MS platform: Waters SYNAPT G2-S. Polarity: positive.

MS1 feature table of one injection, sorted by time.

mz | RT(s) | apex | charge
111.092 | 138 | 3.5e2 | -
170.129 | 138 | 3.4e2 | -
114.948 | 138 | 3.9e2 | -
291.136 | 138 | 3.1e2 | -
139.123 | 139 | 3.2e2 | -
158.013 | 140 | 3.2e2 | -
171.149 | 141 | 3.3e2 | -
447.256 | 141 | 3.3e2 | -
111.092 | 141 | 3.8e2 | -
157.974 | 142 | 3.4e2 | -
291.139 | 142 | 3.7e2 | -
279.094 | 146 | 3.1e2 | -
446.268 | 146 | 4.2e2 | -
447.251 | 147 | 8.2e2 | -
111.092 | 151 | 3.4e2 | -
291.137 | 152 | 4.4e2 | -
157.974 | 152 | 3.3e2 | -
446.265 | 153 | 3.3e2 | -
114.948 | 154 | 3.8e2 | -
173.985 | 154 | 4.2e2 | -
157.974 | 155 | 3.3e2 | -
446.267 | 156 | 3.8e2 | -
491.282 | 158 | 4.4e2 | -
291.136 | 158 | 4.5e2 | -
170.128 | 158 | 3.6e2 | -
171.113 | 158 | 3.4e2 | -
158.996 | 160 | 7.7e2 | -
158.013 | 160 | 3.9e2 | -
111.092 | 160 | 3.1e2 | -
446.270 | 163 | 3.7e2 | -
173.984 | 163 | 4.3e2 | -
158.012 | 164 | 4.1e2 | -
140.002 | 165 | 6.7e2 | -
167.154 | 165 | 5.0e2 | -
158.012 | 167 | 3.5e2 | -
114.947 | 168 | 4.2e2 | -
173.984 | 169 | 3.5e2 | -
291.136 | 169 | 3.7e2 | -
448.254 | 170 | 4.1e2 | -
491.277 | 170 | 6.9e2 | -
158.012 | 171 | 3.4e2 | -
171.150 | 173 | 3.7e2 | -
140.002 | 174 | 5.7e2 | -
157.974 | 174 | 3.2e2 | -
111.092 | 178 | 4.0e2 | -
291.137 | 180 | 3.6e2 | -
173.984 | 183 | 3.5e2 | -
167.154 | 184 | 4.4e2 | -
167.154 | 186 | 4.1e2 | -
140.002 | 186 | 5.5e2 | -
114.948 | 186 | 3.6e2 | -
158.012 | 187 | 4.1e2 | -
446.264 | 190 | 3.2e2 | -
491.280 | 194 | 3.9e2 | -
158.012 | 198 | 3.0e2 | -
446.267 | 199 | 4.2e2 | -
114.947 | 200 | 3.4e2 | -
331.212 | 203 | 3.5e2 | -
111.092 | 204 | 3.8e2 | -
279.092 | 204 | 3.9e2 | -
170.128 | 205 | 3.9e2 | -
158.012 | 214 | 4.0e2 | -
491.280 | 214 | 5.9e2 | 1
291.136 | 215 | 3.7e2 | -
170.128 | 219 | 3.3e2 | -
158.012 | 221 | 3.6e2 | -
491.276 | 222 | 6.7e2 | 1
167.154 | 222 | 5.9e2 | -
446.266 | 224 | 3.3e2 | -
158.012 | 225 | 3.6e2 | -
446.267 | 227 | 3.4e2 | -
157.975 | 227 | 3.3e2 | -
279.093 | 231 | 3.2e2 | -
331.212 | 232 | 3.9e2 | -
447.249 | 233 | 4.1e2 | -
158.012 | 236 | 3.3e2 | -
446.268 | 237 | 3.8e2 | -
140.003 | 238 | 4.4e2 | -
171.148 | 244 | 3.6e2 | -
491.273 | 246 | 4.2e2 | -
446.265 | 249 | 3.2e2 | -
279.094 | 251 | 3.3e2 | -
170.129 | 252 | 3.3e2 | -
446.267 | 252 | 3.8e2 | -
331.213 | 253 | 3.8e2 | -
158.012 | 253 | 3.8e2 | -
171.149 | 257 | 3.1e2 | -
140.002 | 258 | 6.1e2 | -
111.091 | 259 | 3.1e2 | -
157.974 | 263 | 3.1e2 | -
291.136 | 263 | 3.8e2 | -
111.091 | 265 | 3.7e2 | -
446.267 | 266 | 4.2e2 | -
492.282 | 266 | 3.1e2 | -
447.251 | 267 | 7.2e2 | -
170.128 | 267 | 3.6e2 | -
491.276 | 271 | 6.4e2 | -
158.996 | 274 | 9.8e2 | -
167.154 | 274 | 4.7e2 | -
170.128 | 275 | 4.3e2 | -
291.136 | 275 | 3.4e2 | -
446.265 | 278 | 4.5e2 | -
331.714 | 279 | 3.2e2 | -
158.012 | 280 | 3.4e2 | -
111.092 | 280 | 3.8e2 | -
158.996 | 285 | 7.4e2 | -
170.129 | 285 | 4.0e2 | -
167.154 | 285 | 4.1e2 | -
291.137 | 286 | 3.6e2 | -
158.012 | 286 | 4.5e2 | -
446.266 | 289 | 3.7e2 | 1
140.002 | 291 | 6.2e2 | -
491.277 | 292 | 5.9e2 | -
447.251 | 292 | 5.2e2 | -
167.154 | 292 | 3.9e2 | -
155.974 | 294 | 6.3e2 | -
158.012 | 295 | 3.4e2 | -
167.154 | 300 | 3.4e2 | -
140.002 | 301 | 4.2e2 | -
167.154 | 313 | 3.9e2 | -
491.276 | 315 | 4.8e2 | -
447.254 | 317 | 3.6e2 | -
170.129 | 318 | 3.4e2 | -
447.252 | 318 | 4.4e2 | -
111.092 | 318 | 3.5e2 | -
167.154 | 319 | 3.8e2 | -
491.280 | 321 | 3.4e2 | -
167.154 | 325 | 4.2e2 | -
447.251 | 327 | 5.8e2 | -
447.255 | 330 | 4.6e2 | -
155.974 | 330 | 6.0e2 | -
140.002 | 331 | 4.3e2 | -
157.974 | 331 | 3.8e2 | -
158.012 | 332 | 3.7e2 | -
291.138 | 333 | 5.1e2 | -
170.128 | 334 | 3.7e2 | -
167.154 | 338 | 4.1e2 | -
291.134 | 338 | 3.6e2 | -
111.092 | 340 | 4.7e2 | -
158.012 | 340 | 3.3e2 | -
140.003 | 340 | 3.4e2 | -
446.268 | 343 | 4.4e2 | -
158.012 | 347 | 3.4e2 | -
170.129 | 348 | 3.4e2 | -
167.154 | 349 | 4.8e2 | -
491.276 | 351 | 5.1e2 | -
170.129 | 352 | 3.7e2 | -
157.974 | 352 | 3.2e2 | -
140.002 | 355 | 7.9e2 | -
291.135 | 356 | 3.0e2 | -
167.154 | 356 | 3.4e2 | -
111.092 | 357 | 3.1e2 | -
447.251 | 359 | 7.8e2 | -
139.122 | 360 | 3.8e2 | -
291.137 | 360 | 3.1e2 | -
446.267 | 361 | 4.5e2 | -
491.278 | 362 | 5.7e2 | -
158.012 | 367 | 3.1e2 | -
170.129 | 367 | 3.1e2 | -
291.137 | 369 | 4.2e2 | -
331.215 | 373 | 3.2e2 | -
491.277 | 380 | 6.7e2 | -
158.012 | 383 | 3.9e2 | -
155.974 | 384 | 4.7e2 | -
171.149 | 384 | 3.1e2 | -
170.127 | 385 | 3.6e2 | -
446.267 | 386 | 3.6e2 | -
167.154 | 389 | 4.2e2 | -
111.092 | 389 | 3.1e2 | -
491.281 | 389 | 3.8e2 | -
155.974 | 392 | 4.0e2 | -
157.974 | 396 | 3.1e2 | -
291.137 | 397 | 4.2e2 | -
447.252 | 397 | 6.4e2 | -
140.002 | 398 | 7.1e2 | -
111.092 | 399 | 3.8e2 | -
170.128 | 399 | 3.2e2 | -
446.265 | 400 | 3.2e2 | -
446.271 | 401 | 3.0e2 | -
158.012 | 402 | 4.3e2 | -
447.250 | 402 | 6.5e2 | -
167.154 | 405 | 3.9e2 | -
111.092 | 407 | 3.5e2 | -
291.136 | 410 | 3.2e2 | -
158.012 | 411 | 4.0e2 | -
155.974 | 411 | 3.6e2 | -
150.113 | 412 | 3.5e2 | -
157.973 | 412 | 3.0e2 | -
446.267 | 415 | 4.5e2 | -
446.267 | 420 | 4.2e2 | -
111.091 | 420 | 3.8e2 | -
167.154 | 420 | 6.7e2 | -
291.137 | 425 | 3.5e2 | -
491.277 | 426 | 5.3e2 | -
170.129 | 429 | 3.6e2 | -
140.002 | 431 | 6.3e2 | -
291.136 | 432 | 3.0e2 | -
111.091 | 438 | 3.3e2 | -
155.974 | 440 | 4.5e2 | -
446.268 | 440 | 3.7e2 | -
